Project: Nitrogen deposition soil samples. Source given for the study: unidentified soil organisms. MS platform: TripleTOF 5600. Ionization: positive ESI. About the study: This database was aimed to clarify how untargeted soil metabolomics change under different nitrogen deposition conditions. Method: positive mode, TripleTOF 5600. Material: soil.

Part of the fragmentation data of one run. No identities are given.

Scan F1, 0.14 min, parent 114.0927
m/z  相対強度 (%)
41.045  19
43.002  9
44.017  34
45.017  10
55.061  8
55.937  3
56.968  11
69.068  14
72.938  100
73.049  29

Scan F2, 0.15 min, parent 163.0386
m/z  相対強度 (%)
45.019  2
51.028  13
56.950  6
63.027  9
64.037  22
71.933  6
73.052  39
74.937  10
77.044  100
84.966  30
91.061  18
92.032  56
100.940  15
103.062  15
105.038  34
115.059  16
117.062  4
120.027  4
130.076  4
133.037  42
135.054  53

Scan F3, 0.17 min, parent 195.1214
m/z  相対強度 (%)
40.976  2
45.039  43
56.972  12
67.057  10
71.959  16
72.967  8
76.931  5
77.045  33
81.076  4
84.966  100
88.961  3
89.066  19
91.062  21
93.076  9
95.055  8
95.091  3
107.912  19
116.972  13
121.112  7
130.930  14
136.928  4
136.935  11
153.105  4
163.048  38
163.086  4
165.082  4

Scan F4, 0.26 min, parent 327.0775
m/z  相対強度 (%)
77.043  6
84.967  2
89.067  4
98.990  100
149.026  3
151.064  4
152.070  17
153.078  4
168.065  6
175.003  22
182.991  3
204.902  13
215.030  2
215.037  7
215.044  3
228.103  14
233.043  4
233.058  14
251.016  8
251.056  8
251.072  3

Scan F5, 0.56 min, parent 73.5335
m/z  相対強度 (%)
40.021  2
40.991  5
41.029  1
46.511  6
49.840  6
49.991  100
50.991  9
53.020  4
53.522  1
55.516  5
60.513  12
67.024  3

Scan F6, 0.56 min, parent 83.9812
m/z  相対強度 (%)
41.027  6
41.042  18
41.047  25
42.037  100
42.989  69
43.056  7
49.990  6
49.996  15
50.989  28
51.987  58
63.022  10

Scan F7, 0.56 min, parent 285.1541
m/z  相対強度 (%)
70.983  3
84.962  10
108.956  10
108.964  29
109.962  63
110.964  4
111.028  9
124.941  18
126.956  7
136.928  2
138.975  10
139.031  10
139.973  40
141.969  2
150.938  3
182.962  20
183.964  100
184.957  8
194.930  26
194.947  6
198.938  9
238.927  6

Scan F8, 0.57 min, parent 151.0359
m/z  相対強度 (%)
66.021  32
68.984  100
82.015  5
86.994  4
96.987  2
96.996  2
110.008  33
114.989  2
128.019  2

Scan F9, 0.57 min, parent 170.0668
m/z  相対強度 (%)
43.060  1
56.967  3
66.021  10
67.020  1
68.983  100
69.006  1
69.983  3
82.014  3
83.013  2
85.034  1
86.993  23
87.970  1
96.991  2
110.008  11
111.012  2
111.029  2
129.038  8

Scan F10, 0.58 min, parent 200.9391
m/z  相対強度 (%)
40.972  6
40.978  1
64.975  3
71.953  4
82.949  3
82.983  3
84.960  100
86.958  2
96.941  2
97.967  4
98.975  13
108.961  32
124.940  6
126.937  15
126.971  6
138.975  12
141.047  2
154.960  3
156.955  3
182.961  2
200.936  6

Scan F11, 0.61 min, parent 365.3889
m/z  相対強度 (%)
84.961  20
96.928  9
112.923  3
140.916  46
158.925  7
170.927  26
214.245  5
214.918  100
232.925  5
255.943  3
344.877  16

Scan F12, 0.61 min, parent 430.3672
m/z  相対強度 (%)
84.960  7
96.929  2
140.916  28
158.930  4
170.928  19
186.914  2
186.927  1
198.939  2
199.948  4
200.938  1
214.248  3
214.917  100
215.917  3
226.879  2
232.928  2
254.895  5
344.874  21
344.903  2
